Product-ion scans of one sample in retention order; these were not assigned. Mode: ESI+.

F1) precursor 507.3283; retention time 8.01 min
[184.0750, 3]
[209.1917, 2]
[231.1693, 2]
[243.1206, 3]
[299.1623, 2]
[301.1412, 12]
[301.1757, 2]
[303.1564, 2]
[381.1918, 2]
[382.7760, 2]
[421.2202, 4]
[494.7577, 2]
[505.7847, 2]
[507.3289, 100]

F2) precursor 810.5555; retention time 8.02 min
[135.0490, 21]
[165.0909, 25]
[167.1058, 21]
[184.0723, 87]
[185.0789, 38]
[247.2012, 31]
[248.2072, 24]
[252.0939, 22]
[459.2507, 20]
[495.7712, 21]
[513.3099, 35]
[578.3095, 22]
[808.5665, 21]
[810.5542, 100]

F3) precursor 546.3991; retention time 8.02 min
[177.1130, 19]
[211.1488, 15]
[247.2072, 23]
[291.2350, 18]
[293.2376, 14]
[313.2084, 15]
[319.2215, 18]
[335.2867, 17]
[337.1038, 34]
[403.2286, 35]
[529.3705, 100]
[530.3760, 35]
[544.3726, 15]
[546.3975, 80]

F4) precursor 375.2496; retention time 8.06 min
[151.0979, 7]
[198.1151, 7]
[246.1864, 7]
[247.1797, 8]
[249.1096, 11]
[273.1485, 9]
[317.1738, 7]
[325.2142, 7]
[355.2728, 7]
[363.7545, 8]
[372.3275, 8]
[373.2375, 7]
[373.3190, 9]
[375.2509, 100]

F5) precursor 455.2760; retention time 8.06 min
[184.0716, 7]
[209.1873, 9]
[231.1748, 9]
[245.1125, 10]
[245.1884, 8]
[247.1675, 10]
[249.1856, 6]
[315.1766, 15]
[393.1530, 5]
[441.3192, 8]
[452.3278, 6]
[453.2499, 6]
[453.3163, 7]
[455.2770, 100]

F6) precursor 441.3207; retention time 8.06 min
[121.0648, 11]
[131.0872, 7]
[165.0916, 7]
[209.1165, 8]
[209.1896, 15]
[231.1730, 100]
[232.1775, 16]
[233.1519, 7]
[249.1829, 11]
[291.2281, 7]
[315.1806, 13]
[316.1795, 8]
[439.3274, 7]
[441.3189, 7]

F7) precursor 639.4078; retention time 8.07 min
[173.1326, 2]
[184.0747, 2]
[186.0843, 1]
[209.1889, 1]
[249.2129, 1]
[271.1538, 1]
[303.1421, 1]
[333.1608, 1]
[337.1075, 1]
[513.2604, 1]
[553.2966, 1]
[554.3070, 1]
[636.4518, 1]
[639.4084, 100]

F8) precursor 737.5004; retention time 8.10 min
[120.0798, 5]
[127.0787, 6]
[184.0734, 11]
[319.2169, 7]
[337.2211, 5]
[375.2551, 6]
[401.2401, 6]
[422.2928, 5]
[455.2751, 9]
[610.3989, 5]
[629.6073, 6]
[734.4330, 7]
[734.5572, 7]
[737.5015, 100]

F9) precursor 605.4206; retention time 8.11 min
[137.0789, 8]
[184.0756, 17]
[209.1901, 18]
[232.0564, 8]
[242.0039, 7]
[284.1563, 8]
[310.3079, 8]
[319.2260, 20]
[337.1001, 11]
[422.3720, 12]
[586.7767, 8]
[602.3665, 13]
[603.4160, 11]
[605.4227, 100]

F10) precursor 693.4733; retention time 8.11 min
[175.1432, 6]
[184.0687, 18]
[205.1093, 5]
[209.1868, 6]
[318.2050, 5]
[337.1010, 8]
[375.2540, 10]
[405.1917, 5]
[452.2221, 5]
[456.2859, 5]
[562.0449, 5]
[586.2951, 5]
[690.4724, 6]
[693.4758, 100]

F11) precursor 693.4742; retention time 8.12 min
[184.0735, 12]
[185.0760, 4]
[319.2268, 4]
[335.1840, 3]
[347.1599, 6]
[375.2458, 4]
[401.2320, 5]
[411.2514, 5]
[485.3278, 5]
[522.3193, 4]
[598.3135, 4]
[649.3519, 5]
[690.5922, 3]
[693.4709, 100]

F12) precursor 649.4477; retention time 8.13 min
[177.1150, 3]
[184.0730, 15]
[209.1859, 4]
[337.1017, 13]
[341.1829, 4]
[375.2553, 5]
[379.2203, 5]
[381.2336, 4]
[509.7690, 4]
[534.8015, 3]
[630.3831, 4]
[646.3596, 4]
[647.3770, 4]
[649.4498, 100]

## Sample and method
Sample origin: Tunicata
Acquired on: Bruker Maxis qTOF
Study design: Extracts of South African tunicates were profiled by LC-MS/MS for molecular networking. The runs are individual collected specimens with no designed comparison.
Preparation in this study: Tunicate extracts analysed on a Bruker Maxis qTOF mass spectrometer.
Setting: South Africa marine collection
Material: tunicate extract
Method: Bruker Maxis qTOF
Project: South African Tunicate Collection
Repository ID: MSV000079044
